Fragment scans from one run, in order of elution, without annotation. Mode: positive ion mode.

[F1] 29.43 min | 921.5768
86.1130 = 2; 146.8320 = 3; 183.8891 = 2; 206.1250 = 4; 305.9740 = 100; 636.6871 = 4; 653.6830 = 5; 670.5610 = 2; 744.6050 = 10; 777.6430 = 3; 836.4470 = 2; 836.8210 = 2

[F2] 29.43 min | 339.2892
54.9600 = 47; 56.9810 = 100; 69.0541 = 69; 71.0401 = 45; 80.9601 = 45; 83.0970 = 75; 85.1150 = 31; 95.1341 = 47; 97.0940 = 46; 98.1350 = 32; 100.0690 = 78; 107.1290 = 30; 111.0050 = 52; 112.1290 = 25; 149.0230 = 26; 182.0651 = 39; 213.1410 = 64; 227.1550 = 39; 249.0741 = 25; 283.2440 = 36; 284.2010 = 38; 322.3260 = 24

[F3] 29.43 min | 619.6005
81.0360 = 11; 85.0150 = 9; 95.0091 = 11; 97.0250 = 11; 109.0671 = 15; 123.0570 = 8; 149.1100 = 8; 165.0390 = 7; 261.2720 = 7; 299.3440 = 21; 337.1840 = 11; 339.1801 = 20; 341.2001 = 7; 360.3610 = 13; 363.2160 = 7; 411.7600 = 12; 527.4570 = 22; 537.9490 = 12; 545.5051 = 13; 601.5250 = 20; 601.9100 = 9; 619.5990 = 100

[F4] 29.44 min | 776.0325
146.9740 = 8; 184.1051 = 100; 185.0470 = 11; 315.2841 = 27; 316.2711 = 21; 356.8460 = 12; 384.8070 = 19; 399.8331 = 7; 426.7140 = 25; 441.8730 = 9; 468.8270 = 29; 483.6500 = 10; 484.0601 = 8; 510.9310 = 42; 514.7240 = 25; 542.9510 = 23; 553.0270 = 10; 578.9150 = 20; 592.0520 = 11; 593.4890 = 9; 605.9941 = 18; 716.1821 = 26

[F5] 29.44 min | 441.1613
56.9511 = 5; 70.9430 = 8; 81.0410 = 5; 83.1010 = 5; 95.0170 = 7; 97.1320 = 6; 99.0360 = 100; 111.1401 = 6; 120.9560 = 4; 135.0690 = 7; 153.0391 = 5; 158.9500 = 23; 176.9670 = 4; 181.1111 = 10; 328.1160 = 9; 329.3730 = 5; 352.0860 = 32; 356.9280 = 9; 370.6770 = 4; 381.2100 = 13; 383.9750 = 5; 385.1850 = 22

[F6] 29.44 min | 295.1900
56.9860 = 12; 73.0340 = 21; 95.0370 = 3; 123.0971 = 2; 133.0961 = 2; 137.0210 = 2; 161.0400 = 3; 175.0840 = 2; 179.0680 = 2; 203.0810 = 2; 221.2270 = 5; 224.9821 = 100; 227.0251 = 17; 229.0310 = 2; 239.1900 = 2; 249.1890 = 3; 277.1660 = 3

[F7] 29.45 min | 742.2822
184.0851 = 100; 185.1060 = 22; 221.0540 = 4; 238.9640 = 2; 298.9250 = 4; 300.0080 = 3; 355.0771 = 6; 355.9360 = 7; 356.3480 = 3; 430.0140 = 2; 571.4431 = 2; 584.5480 = 4; 602.5740 = 9; 619.7770 = 3

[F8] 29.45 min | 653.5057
81.0840 = 14; 90.9510 = 11; 95.0801 = 6; 109.0450 = 8; 110.9941 = 6; 118.9970 = 7; 131.1080 = 4; 137.0540 = 5; 138.0550 = 4; 182.0311 = 4; 184.0681 = 6; 187.0891 = 4; 373.3741 = 5; 415.0720 = 5; 485.2310 = 16; 493.2530 = 4; 529.4731 = 4; 541.4670 = 95; 541.8580 = 10; 554.0170 = 4; 555.4551 = 5; 597.4930 = 100

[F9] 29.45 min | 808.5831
147.0000 = 7; 184.0860 = 100; 185.0871 = 2; 264.2881 = 3; 603.5131 = 4; 625.6390 = 18; 749.6091 = 10

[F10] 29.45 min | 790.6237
86.1200 = 5; 184.0630 = 100; 185.0720 = 26; 186.0611 = 11; 262.2510 = 4; 264.2631 = 7; 731.5211 = 2

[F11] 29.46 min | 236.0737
55.9200 = 18; 57.0440 = 44; 57.9891 = 12; 77.0930 = 8; 95.0260 = 53; 102.1340 = 10; 104.1340 = 27; 105.0330 = 9; 107.1471 = 3; 110.0110 = 4; 124.0870 = 4; 133.0810 = 12; 135.0580 = 4; 141.0760 = 60; 142.9531 = 4; 148.0680 = 4; 171.1581 = 5; 179.1290 = 19; 180.0970 = 37; 218.0370 = 6; 219.0410 = 100; 220.0911 = 4

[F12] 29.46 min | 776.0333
184.0141 = 100; 385.9301 = 10; 426.7630 = 12; 427.7380 = 24; 442.8680 = 8; 468.9731 = 8; 469.8980 = 23; 484.9231 = 11; 496.8900 = 8; 510.8791 = 14; 511.9920 = 34; 515.8330 = 20; 516.6510 = 9; 542.9830 = 7; 543.9091 = 23; 553.8820 = 7; 565.8541 = 7; 580.0010 = 23; 592.9171 = 8; 593.4700 = 10; 607.0720 = 17; 717.0090 = 34

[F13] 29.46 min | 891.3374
184.1250 = 100; 216.1531 = 14; 244.0770 = 12; 314.0490 = 29; 314.8840 = 13; 404.1541 = 12; 452.1620 = 13; 464.5630 = 14; 504.3511 = 41; 505.4850 = 21; 506.1590 = 13; 548.0620 = 16; 562.8881 = 17; 623.4800 = 40; 623.9540 = 18; 640.4610 = 21; 642.0590 = 11; 764.6590 = 20; 806.6730 = 23; 807.7410 = 14; 814.4191 = 16; 874.2690 = 65

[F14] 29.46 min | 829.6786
81.0151 = 2; 86.0711 = 12; 91.0760 = 3; 95.0950 = 3; 124.9960 = 2; 146.9450 = 9; 184.1071 = 100; 185.0721 = 13; 348.4000 = 4; 385.2851 = 24; 446.3810 = 8; 570.5461 = 3; 625.4951 = 5; 647.5410 = 45; 771.5270 = 20

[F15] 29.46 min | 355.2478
56.9460 = 17; 69.0190 = 3; 71.0530 = 3; 73.0210 = 63; 83.0920 = 3; 85.1080 = 4; 91.0230 = 66; 97.1091 = 4; 111.1110 = 3; 123.0430 = 5; 132.9441 = 4; 137.1080 = 4; 147.1021 = 4; 149.1000 = 3; 151.0790 = 3; 165.0260 = 4; 193.1431 = 5; 249.1891 = 14; 267.1370 = 13; 268.9740 = 17; 277.0390 = 7; 284.9991 = 100

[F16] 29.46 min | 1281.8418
170.0560 = 17; 184.0970 = 19; 252.3150 = 17; 264.3250 = 76; 265.3311 = 100; 274.0690 = 23; 292.0291 = 20; 384.4060 = 26; 539.7631 = 19; 584.9300 = 24; 619.4730 = 13; 619.8270 = 12; 630.7750 = 40; 631.5031 = 30; 631.8330 = 27; 632.8011 = 43; 639.6020 = 28; 649.6180 = 21; 649.9351 = 19; 650.8151 = 27; 668.6970 = 15; 783.7360 = 18

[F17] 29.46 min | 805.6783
86.1180 = 7; 125.0150 = 2; 146.9321 = 4; 184.0220 = 100; 185.0240 = 16; 602.5660 = 2; 624.6380 = 26; 748.6331 = 15

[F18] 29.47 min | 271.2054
54.9821 = 46; 56.9660 = 78; 69.0000 = 39; 71.0830 = 41; 80.9870 = 43; 83.0751 = 24; 88.1010 = 60; 94.9710 = 35; 99.0720 = 42; 109.1061 = 43; 111.1301 = 20; 121.0850 = 24; 130.1360 = 44; 137.1301 = 20; 142.0730 = 100; 147.0700 = 49; 155.0751 = 29; 187.2210 = 22; 211.1450 = 34; 215.1090 = 36; 229.0780 = 95; 253.2720 = 20

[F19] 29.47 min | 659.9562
354.0070 = 12; 356.7280 = 10; 382.0170 = 11; 396.7190 = 9; 409.1750 = 10; 409.8331 = 54; 424.0120 = 10; 424.9341 = 53; 425.9330 = 11; 439.6781 = 10; 451.7660 = 42; 466.4950 = 13; 466.9630 = 48; 480.8410 = 16; 493.7701 = 75; 508.8300 = 40; 509.1510 = 42; 522.9380 = 32; 535.8810 = 98; 536.3251 = 9; 575.8051 = 10; 618.0010 = 100

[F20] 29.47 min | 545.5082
69.0420 = 21; 81.0281 = 100; 95.0940 = 64; 104.1050 = 43; 105.0850 = 22; 109.0760 = 76; 123.1130 = 44; 135.1260 = 42; 149.1380 = 54; 159.0870 = 22; 161.1851 = 20; 163.1150 = 40; 175.0321 = 26; 177.0960 = 33; 183.9731 = 79; 189.1880 = 30; 203.2480 = 20; 245.1570 = 22; 299.3681 = 20; 325.2310 = 25; 339.1070 = 49; 463.0871 = 39

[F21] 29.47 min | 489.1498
73.0580 = 21; 95.0601 = 8; 105.0051 = 96; 119.1490 = 31; 120.0240 = 13; 123.0000 = 57; 128.1020 = 9; 149.0661 = 12; 187.1390 = 13; 323.0171 = 15; 325.1430 = 10; 328.3240 = 10; 340.9181 = 14; 377.2910 = 43; 401.0040 = 68; 407.4000 = 8; 410.9810 = 37; 418.9740 = 100; 433.1870 = 13; 454.2050 = 14; 471.1330 = 23; 473.0940 = 17

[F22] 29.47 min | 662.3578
74.0350 = 6; 81.0840 = 9; 83.0580 = 4; 93.0201 = 4; 95.0591 = 6; 121.1430 = 5; 135.0791 = 4; 159.0970 = 16; 177.2260 = 4; 337.1550 = 16; 339.0121 = 5; 339.3630 = 55; 363.2560 = 22; 365.3000 = 9; 407.1960 = 14; 411.9770 = 4; 463.1311 = 6; 489.3300 = 6; 537.9720 = 4; 545.2860 = 39; 627.4191 = 100; 645.3870 = 14

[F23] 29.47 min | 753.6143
86.0910 = 4; 184.0741 = 100; 184.9780 = 30; 185.9991 = 12; 570.6060 = 7

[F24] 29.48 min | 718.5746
86.1110 = 5; 184.0970 = 100; 185.0840 = 13; 573.3871 = 2; 578.4700 = 6

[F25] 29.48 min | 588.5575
67.0670 = 29; 69.0051 = 30; 71.0310 = 26; 81.0400 = 32; 85.0780 = 18; 93.0580 = 14; 95.0751 = 46; 97.0150 = 22; 108.9980 = 49; 111.0430 = 14; 121.1060 = 26; 122.9990 = 23; 134.9610 = 21; 149.1140 = 21; 244.2851 = 14; 272.2151 = 21; 299.2250 = 64; 300.2780 = 84; 346.3741 = 65; 347.3590 = 84; 370.2231 = 16; 571.6040 = 100

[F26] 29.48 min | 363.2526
56.9030 = 40; 66.9411 = 3; 71.0670 = 4; 81.0431 = 4; 95.0510 = 5; 102.1180 = 4; 122.9490 = 5; 133.1471 = 3; 148.9980 = 100; 180.8901 = 3; 195.0580 = 3; 202.1470 = 5; 210.8770 = 2; 251.1550 = 24; 307.0070 = 2; 307.3240 = 5; 345.2901 = 6

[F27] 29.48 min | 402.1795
84.0390 = 19; 99.0820 = 61; 123.0760 = 59; 143.0530 = 31; 149.0380 = 35; 150.9200 = 18; 166.8731 = 18; 202.0211 = 69; 220.9991 = 26; 221.9800 = 26; 223.0120 = 57; 225.0121 = 56; 226.1950 = 24; 227.0081 = 100; 229.1210 = 18; 239.0220 = 64; 240.1100 = 22; 241.0510 = 67; 284.9861 = 24; 297.1230 = 78; 298.8990 = 36; 301.0070 = 37

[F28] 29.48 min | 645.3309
72.9130 = 10; 74.9210 = 11; 93.0411 = 5; 159.0921 = 24; 160.0960 = 14; 263.2271 = 7; 264.2170 = 19; 280.2431 = 20; 298.3411 = 5; 324.8181 = 6; 337.0470 = 5; 338.9871 = 8; 339.9991 = 17; 406.0140 = 7; 407.1781 = 8; 408.1650 = 22; 463.9850 = 11; 545.3160 = 14; 545.9000 = 6; 546.3610 = 88; 550.1880 = 6; 628.4091 = 100

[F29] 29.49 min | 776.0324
86.0971 = 8; 142.0210 = 12; 184.0560 = 100; 185.2121 = 7; 186.1020 = 7; 358.7661 = 12; 386.8481 = 24; 400.6861 = 8; 426.7201 = 7; 427.7751 = 8; 428.7201 = 22; 470.8390 = 36; 485.8430 = 10; 512.9380 = 21; 513.3260 = 11; 516.8621 = 11; 544.8970 = 17; 565.9430 = 7; 580.7761 = 12; 581.2770 = 7; 608.0440 = 14; 718.0081 = 22

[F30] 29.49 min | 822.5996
86.0871 = 6; 184.0820 = 100; 639.6580 = 17; 763.6870 = 11

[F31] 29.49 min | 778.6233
81.0200 = 5; 86.0611 = 13; 91.0270 = 5; 95.0390 = 7; 97.0640 = 5; 142.1000 = 6; 146.9250 = 17; 183.8330 = 5; 184.1591 = 100; 185.0800 = 20; 186.0840 = 10; 203.1451 = 5; 386.3670 = 4; 387.3790 = 51; 389.2620 = 10; 392.3800 = 19; 418.1060 = 5; 573.5200 = 7; 595.5421 = 34; 654.6841 = 12; 719.5270 = 15; 778.6340 = 50

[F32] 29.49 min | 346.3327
54.9590 = 52; 57.0111 = 99; 59.0420 = 34; 66.9531 = 81; 69.0250 = 87; 71.0511 = 37; 72.0480 = 35; 73.1060 = 39; 81.0700 = 95; 83.0920 = 99; 93.0960 = 52; 95.0370 = 95; 96.1140 = 34; 97.1220 = 82; 99.0580 = 48; 107.0930 = 45; 109.1401 = 42; 111.0891 = 39; 121.1250 = 100; 135.1230 = 86; 149.1290 = 38; 272.3380 = 33

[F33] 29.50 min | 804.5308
81.0321 = 2; 86.0551 = 10; 91.1061 = 2; 93.0380 = 2; 95.0540 = 2; 146.9731 = 11; 184.0791 = 100; 185.0590 = 27; 186.0630 = 9; 313.2440 = 2; 322.3320 = 4; 335.3770 = 3; 385.3080 = 31; 420.2600 = 11; 495.1860 = 5; 551.3461 = 6; 599.5491 = 5; 607.4480 = 6; 621.5621 = 56; 663.5060 = 4; 745.5300 = 18

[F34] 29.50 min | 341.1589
54.9021 = 19; 57.0251 = 18; 68.9820 = 5; 71.1011 = 8; 72.9871 = 91; 74.9161 = 3; 81.0360 = 8; 85.1080 = 7; 91.0720 = 100; 93.1000 = 3; 95.0810 = 7; 96.9901 = 3; 99.0881 = 98; 101.0820 = 3; 147.0920 = 4; 149.0530 = 4; 174.8541 = 3; 225.2010 = 4; 231.0661 = 3; 257.1501 = 3; 271.2050 = 3; 324.9680 = 34

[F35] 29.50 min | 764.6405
85.0820 = 17; 86.1070 = 16; 102.1210 = 38; 146.9680 = 40; 173.0740 = 17; 184.0441 = 100; 185.0980 = 30; 186.0930 = 32; 262.2121 = 25; 265.2581 = 44; 467.4850 = 19; 468.4530 = 27; 491.4221 = 24; 492.4460 = 26; 494.3541 = 12; 575.7001 = 11; 576.5840 = 53; 619.6840 = 13; 624.5680 = 20; 641.5870 = 35; 653.5181 = 15; 706.5820 = 26

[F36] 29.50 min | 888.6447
86.0711 = 20; 95.0840 = 3; 146.9960 = 31; 184.0421 = 13; 283.9731 = 4; 314.3260 = 3; 341.3690 = 3; 502.3331 = 3; 506.1041 = 2; 628.6590 = 2; 683.6430 = 21; 705.6351 = 100; 829.2031 = 2; 829.6750 = 51

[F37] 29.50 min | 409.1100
57.0370 = 14; 69.0871 = 32; 70.9971 = 25; 81.0190 = 20; 95.0721 = 29; 97.0800 = 18; 109.0211 = 29; 111.1220 = 23; 123.0060 = 30; 135.1190 = 17; 137.0511 = 15; 187.0110 = 17; 202.1270 = 14; 228.9521 = 83; 246.9401 = 20; 271.0210 = 100; 275.2820 = 13; 347.2151 = 14; 353.1320 = 17; 354.7620 = 23; 390.9420 = 22; 391.4230 = 18

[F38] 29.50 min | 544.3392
59.9620 = 2; 95.0551 = 4; 97.0620 = 2; 104.0211 = 42; 156.0351 = 3; 184.0510 = 100; 242.0620 = 4; 272.0741 = 2; 278.0470 = 2; 284.0851 = 4; 306.8061 = 2; 355.2570 = 20; 383.3641 = 4; 393.8250 = 3; 424.6530 = 3; 450.8070 = 2; 485.2991 = 15; 488.3621 = 4; 508.3841 = 3; 526.3340 = 6; 526.7240 = 5; 527.4230 = 2

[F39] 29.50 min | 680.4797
119.0640 = 9; 148.9870 = 11; 188.8291 = 8; 223.1480 = 8; 238.1220 = 8; 264.0950 = 13; 299.0690 = 9; 465.2490 = 15; 496.0280 = 12; 497.2340 = 22; 497.5820 = 7; 552.3320 = 21; 553.2850 = 55; 553.6270 = 25; 570.4490 = 16; 608.3660 = 20; 609.3460 = 100; 611.5920 = 11; 626.5101 = 34; 646.6091 = 13; 664.6160 = 10; 665.4180 = 42

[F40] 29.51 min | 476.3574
72.9361 = 18; 91.1181 = 10; 117.1040 = 9; 148.9760 = 66; 159.0831 = 5; 167.1181 = 42; 221.0520 = 92; 223.1020 = 5; 225.0891 = 94; 227.0300 = 16; 238.2680 = 4; 239.0851 = 100; 281.0320 = 25; 284.9360 = 9; 295.0880 = 90; 298.3091 = 5; 298.9760 = 99; 312.9610 = 18; 339.2310 = 5; 355.0830 = 14; 369.1660 = 91; 381.3531 = 53

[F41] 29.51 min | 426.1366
56.9190 = 16; 69.0181 = 19; 71.0920 = 20; 85.0810 = 27; 101.0520 = 34; 110.9980 = 13; 112.1270 = 10; 123.0250 = 18; 154.9140 = 11; 184.1601 = 12; 202.1511 = 12; 210.1390 = 9; 228.0480 = 9; 229.0430 = 33; 270.9571 = 48; 355.6900 = 100; 356.2950 = 16; 356.7551 = 10; 357.2810 = 12; 370.0291 = 10; 383.7331 = 29; 384.1520 = 9

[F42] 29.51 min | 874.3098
86.1200 = 6; 124.9601 = 3; 184.0710 = 100; 185.0510 = 11; 314.3120 = 9; 315.3070 = 11

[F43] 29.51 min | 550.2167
220.9711 = 16; 222.1060 = 24; 223.1291 = 16; 225.0820 = 21; 225.9840 = 16; 226.9700 = 27; 239.0871 = 42; 239.9680 = 23; 241.0630 = 22; 242.1220 = 18; 296.0340 = 14; 297.2020 = 15; 357.0170 = 25; 358.0210 = 11; 384.9570 = 100; 426.8250 = 90; 440.1270 = 24; 441.1440 = 40; 468.8921 = 50; 496.1870 = 12; 497.2990 = 94; 510.9141 = 34

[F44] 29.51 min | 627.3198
72.9980 = 19; 75.0380 = 19; 80.9760 = 42; 91.0630 = 33; 93.0561 = 18; 95.0870 = 32; 97.0640 = 22; 119.0451 = 15; 159.1001 = 67; 223.0790 = 13; 225.0610 = 25; 226.9691 = 24; 239.1520 = 32; 239.9590 = 15; 322.8881 = 15; 325.1050 = 23; 339.0210 = 23; 341.2610 = 100; 407.1550 = 38; 463.1170 = 32; 515.4531 = 16; 545.3200 = 87

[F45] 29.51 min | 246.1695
54.9741 = 11; 58.0090 = 8; 69.0300 = 42; 73.0840 = 9; 83.0400 = 14; 97.0751 = 9; 105.0081 = 6; 111.0621 = 7; 114.0021 = 8; 114.9631 = 100; 118.9260 = 4; 132.0260 = 7; 135.9190 = 5; 147.0100 = 7; 159.8760 = 7; 162.0150 = 15; 162.8810 = 6; 169.0661 = 4; 187.1111 = 4; 190.2281 = 6; 204.2360 = 6; 217.9991 = 8

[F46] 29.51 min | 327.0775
56.9661 = 12; 67.0191 = 5; 71.0260 = 5; 73.0070 = 8; 85.0280 = 7; 90.9620 = 7; 98.8950 = 27; 102.0880 = 6; 111.1071 = 7; 153.9060 = 6; 171.8181 = 6; 175.1911 = 5; 221.0800 = 80; 224.9750 = 26; 226.8501 = 6; 228.9580 = 7; 234.0350 = 12; 239.1040 = 100; 244.1541 = 5; 251.2061 = 6; 252.0031 = 5; 267.3310 = 5

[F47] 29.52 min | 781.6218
86.0991 = 18; 124.9680 = 2; 146.9140 = 31; 184.0161 = 100; 185.1390 = 12; 389.3181 = 3; 390.2250 = 5; 576.6020 = 20; 597.5620 = 9; 598.5881 = 84; 721.5980 = 3; 722.5740 = 57

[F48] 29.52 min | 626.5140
149.0161 = 58; 167.1031 = 49; 221.0560 = 69; 223.0450 = 54; 224.9760 = 76; 225.9960 = 38; 226.9100 = 84; 239.0900 = 100; 240.1640 = 42; 241.0830 = 66; 262.1360 = 44; 264.2881 = 28; 294.9590 = 36; 296.1260 = 27; 297.0591 = 41; 298.9090 = 39; 300.8210 = 27; 327.3130 = 51; 353.2980 = 32; 355.2021 = 60; 371.1111 = 36; 549.4870 = 28

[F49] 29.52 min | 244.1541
57.0520 = 2; 72.9400 = 18; 83.0600 = 100; 111.9990 = 5; 114.1210 = 2; 129.9470 = 2; 141.9760 = 3; 157.8820 = 4; 159.9260 = 14; 162.0010 = 2; 169.9431 = 4; 177.9500 = 2; 188.0441 = 6; 213.9990 = 2; 215.9091 = 8; 226.0290 = 3; 227.0881 = 3

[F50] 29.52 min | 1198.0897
149.1080 = 3; 184.1250 = 15; 230.8640 = 4; 340.2540 = 5; 352.8860 = 3; 437.9930 = 12; 504.6550 = 4; 511.4760 = 10; 523.2560 = 6; 597.8090 = 4; 609.6680 = 9; 610.3860 = 49; 610.6870 = 40; 611.0891 = 11; 611.5801 = 100; 612.4761 = 16; 642.8201 = 7; 706.4520 = 3; 780.4710 = 3; 788.7531 = 7; 822.4370 = 4; 948.7590 = 5

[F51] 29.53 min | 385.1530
73.0450 = 30; 91.0141 = 18; 99.0240 = 17; 149.0571 = 22; 167.0380 = 34; 168.9041 = 17; 221.0290 = 20; 222.9700 = 45; 225.0420 = 64; 226.0031 = 20; 227.0860 = 100; 228.9621 = 24; 239.0200 = 15; 240.1140 = 15; 241.0540 = 41; 275.0540 = 12; 297.1350 = 22; 298.1341 = 16; 299.0201 = 22; 301.0940 = 51; 331.1380 = 20; 358.9860 = 12

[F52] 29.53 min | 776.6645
125.0490 = 2; 147.0251 = 9; 184.0271 = 100; 185.0260 = 33; 186.0421 = 19; 187.0080 = 2; 385.3430 = 4; 571.6350 = 7; 592.6301 = 3; 593.5950 = 17; 652.6321 = 5; 717.6251 = 11

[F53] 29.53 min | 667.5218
68.9551 = 2; 73.9700 = 3; 95.0340 = 2; 97.0840 = 3; 101.9801 = 4; 111.0991 = 2; 358.9661 = 4; 369.4060 = 2; 429.2750 = 2; 441.3070 = 2; 443.3430 = 3; 471.5590 = 3; 485.2050 = 3; 498.2271 = 3; 499.3240 = 10; 513.2961 = 4; 543.5491 = 6; 554.5231 = 2; 555.3790 = 75; 566.5130 = 7; 611.4960 = 100

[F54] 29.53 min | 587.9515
95.1031 = 10; 272.2810 = 14; 299.1860 = 42; 346.4020 = 26; 356.7210 = 100; 371.7810 = 60; 388.6980 = 9; 397.8080 = 10; 398.7860 = 63; 403.1910 = 7; 414.1330 = 11; 430.7690 = 8; 439.2301 = 8; 439.8060 = 7; 440.8220 = 56; 455.7070 = 9; 456.0190 = 12; 473.0701 = 11; 483.0231 = 13; 484.8571 = 8; 514.7870 = 7; 570.5151 = 23

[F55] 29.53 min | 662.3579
439.2491 = 17; 495.3280 = 100; 551.4010 = 79; 607.4350 = 43; 628.3441 = 3

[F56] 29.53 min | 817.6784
86.0660 = 6; 146.9960 = 2; 184.0500 = 100; 185.1310 = 14; 186.0900 = 8; 634.6201 = 4; 758.6030 = 11

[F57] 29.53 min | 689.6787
86.0160 = 3; 184.0130 = 100; 339.2861 = 2; 577.4651 = 5; 633.5450 = 4

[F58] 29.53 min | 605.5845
69.0691 = 2; 71.0930 = 3; 83.0721 = 3; 97.1230 = 3; 109.1220 = 3; 111.1430 = 2; 135.1461 = 2; 225.2290 = 6; 243.2650 = 3; 254.2600 = 2; 272.3290 = 5; 299.2881 = 97; 346.4150 = 100; 570.6120 = 85

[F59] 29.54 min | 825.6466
86.0531 = 5; 125.0950 = 2; 184.0820 = 100; 185.1100 = 28; 186.0780 = 8; 644.6390 = 18; 768.6210 = 9

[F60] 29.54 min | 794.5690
146.9241 = 9; 184.0410 = 100; 307.3491 = 4; 589.6490 = 3; 611.5450 = 6; 735.5590 = 24

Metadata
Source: Homo sapiens
Acquired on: Orbitrap Eclipse
This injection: method: MS/MS in quadrupole linear ion trap; material: plasma (NIST SRM 1950 reference material)
Study: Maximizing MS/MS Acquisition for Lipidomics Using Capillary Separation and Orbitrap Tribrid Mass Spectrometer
